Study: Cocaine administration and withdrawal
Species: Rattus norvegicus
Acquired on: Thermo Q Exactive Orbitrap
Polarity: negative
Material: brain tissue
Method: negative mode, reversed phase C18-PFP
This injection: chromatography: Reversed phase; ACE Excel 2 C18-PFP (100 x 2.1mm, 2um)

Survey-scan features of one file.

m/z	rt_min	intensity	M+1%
596.4	5.82	6.8e3	-
765.6	5.82	6.5e3	-
789.6	5.83	2.3e4	-
341.3	5.83	1.5e4	-
959.9	5.83	1.4e4	-
826.0	5.83	1.1e4	-
819.9	5.83	9.4e3	-
978.1	5.83	9.1e3	-
275.4	5.83	6.8e3	-
718.6	5.83	3.5e4	-
631.6	5.83	2.3e4	-
834.6	5.83	1.7e4	-
846.3	5.83	1.0e4	-
414.5	5.83	8.8e3	-
990.6	5.83	7.6e3	-
907.5	5.83	7.5e3	-
474.6	5.83	7.4e3	-
946.0	5.84	2.3e4	59
635.7	5.84	1.5e4	-
995.7	5.84	1.2e4	-
994.8	5.84	1.1e4	-
911.1	5.84	1.1e4	-
828.5	5.84	1.0e4	-
520.5	5.84	9.8e3	-
373.1	5.84	9.8e3	-
962.8	5.84	9.6e3	-
731.0	5.84	9.1e3	-
999.8	5.84	8.2e3	-
775.7	5.84	7.9e3	-
654.6	5.84	7.4e3	-
868.7	5.84	7.3e3	-
956.6	5.84	6.8e3	-
643.5	5.84	5.8e3	-
507.5	5.85	2.4e4	-
927.2	5.85	1.3e4	-
985.0	5.85	9.9e3	-
968.3	5.85	9.8e3	-
169.1	5.85	9.0e3	-
679.4	5.85	6.6e3	-
449.4	5.85	6.4e3	-
552.6	5.85	6.3e3	-
452.4	5.85	6.2e3	-
959.6	5.86	2.3e4	-
400.2	5.86	2.3e4	-
957.5	5.86	1.6e4	-
919.5	5.86	1.4e4	-
917.5	5.86	1.4e4	-
690.9	5.86	1.3e4	-
951.9	5.86	1.2e4	-
785.7	5.86	1.1e4	-
565.6	5.86	1.1e4	-
871.7	5.86	1.1e4	-
228.4	5.86	9.1e3	-
774.5	5.86	8.8e3	-
987.0	5.86	8.1e3	-
908.6	5.86	7.5e3	-
398.3	5.86	7.2e3	-
671.3	5.86	7.0e3	-
714.5	5.86	6.4e3	-
760.6	5.86	3.6e4	-
860.6	5.86	2.8e4	-
786.4	5.86	2.7e4	50
942.1	5.86	2.3e4	-
356.3	5.86	1.2e4	-
726.6	5.86	1.2e4	-
752.0	5.86	1.1e4	-
853.6	5.86	1.0e4	-
921.3	5.86	1.0e4	-
715.3	5.86	9.8e3	-
668.5	5.86	8.5e3	-
772.6	5.86	8.3e3	-
893.3	5.86	7.4e3	-
964.2	5.86	6.3e3	-
462.6	5.86	5.9e3	-
257.2	5.86	5.9e3	-
675.7	5.87	2.8e4	-
865.4	5.87	1.2e4	-
694.2	5.87	1.0e4	-
677.7	5.87	8.9e3	-
893.9	5.87	8.0e3	-
592.6	5.87	7.7e3	-
769.5	5.87	6.2e3	-
913.3	5.88	2.2e4	-
924.2	5.88	2.1e4	-
996.9	5.88	1.3e4	-
953.2	5.88	1.2e4	-
628.5	5.88	9.1e3	-
700.3	5.88	9.0e3	-
961.3	5.88	8.2e3	-
655.6	5.88	8.1e3	-
825.6	5.88	7.9e3	-
531.5	5.88	6.7e3	-
802.4	5.88	6.4e3	-
608.9	5.88	6.3e3	-
751.6	5.88	6.3e3	-
669.5	5.88	6.1e3	-
465.5	5.88	6.0e3	-
672.6	5.88	3.9e4	-
963.3	5.88	1.4e4	-
909.8	5.88	1.1e4	-
